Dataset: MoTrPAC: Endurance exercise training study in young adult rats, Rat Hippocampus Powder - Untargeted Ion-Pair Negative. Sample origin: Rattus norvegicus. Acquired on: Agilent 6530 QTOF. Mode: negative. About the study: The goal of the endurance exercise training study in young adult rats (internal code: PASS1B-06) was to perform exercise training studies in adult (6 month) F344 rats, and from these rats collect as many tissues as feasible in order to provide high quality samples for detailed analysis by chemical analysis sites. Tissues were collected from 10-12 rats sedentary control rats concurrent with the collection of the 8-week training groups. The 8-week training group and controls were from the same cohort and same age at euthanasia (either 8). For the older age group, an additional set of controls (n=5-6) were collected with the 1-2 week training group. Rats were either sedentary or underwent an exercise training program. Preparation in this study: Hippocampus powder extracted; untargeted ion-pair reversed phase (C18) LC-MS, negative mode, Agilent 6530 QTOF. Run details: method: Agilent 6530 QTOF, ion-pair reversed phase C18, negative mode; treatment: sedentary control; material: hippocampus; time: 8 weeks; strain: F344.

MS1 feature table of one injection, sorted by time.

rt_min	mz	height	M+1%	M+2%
9.53	88.041	1.4e3	-	-
9.53	688.057	1.3e3	-	-
9.53	676.092	1.2e3	-	-
9.53	1156.151	1.2e3	-	-
9.53	435.119	1.2e3	-	-
9.53	491.028	1.1e3	-	-
9.53	544.087	1.1e3	-	-
9.53	718.142	1.0e3	-	-
9.55	1028.105	4.3e3	37	-
9.55	1004.116	3.7e3	39	-
9.55	1000.108	3.5e3	33	-
9.55	387.044	2.3e3	-	-
9.55	612.064	2.0e3	-	-
9.55	708.105	1.8e3	34	-
9.55	543.086	1.8e3	-	-
9.55	759.113	1.5e3	-	-
9.55	907.074	1.3e3	40	-
9.55	831.075	1.1e3	-	-
9.55	1016.083	1.0e3	-	-
9.55	982.124	1.0e3	-	-
9.55	540.055	1.0e3	-	-
9.55	710.043	9.9e2	-	-
9.56	1000.114	2.5e3	46	-
9.56	959.124	1.2e3	61	-
9.56	409.021	1.1e3	-	-
9.58	415.034	3.1e3	-	-
9.58	653.080	2.2e3	-	-
9.58	273.967	1.5e3	-	-
9.58	478.030	1.2e3	-	-
9.58	281.000	1.0e3	-	-
9.60	456.049	3.8e3	-	-
9.60	675.060	1.8e3	-	-
9.60	1193.117	1.5e3	-	-
9.60	450.031	1.3e3	-	-
9.60	673.053	1.0e3	-	-
9.61	1147.145	2.4e3	-	-
9.61	974.105	2.0e3	-	-
9.61	392.113	1.9e3	-	-
9.61	1169.125	1.8e3	-	-
9.61	397.086	1.5e3	-	-
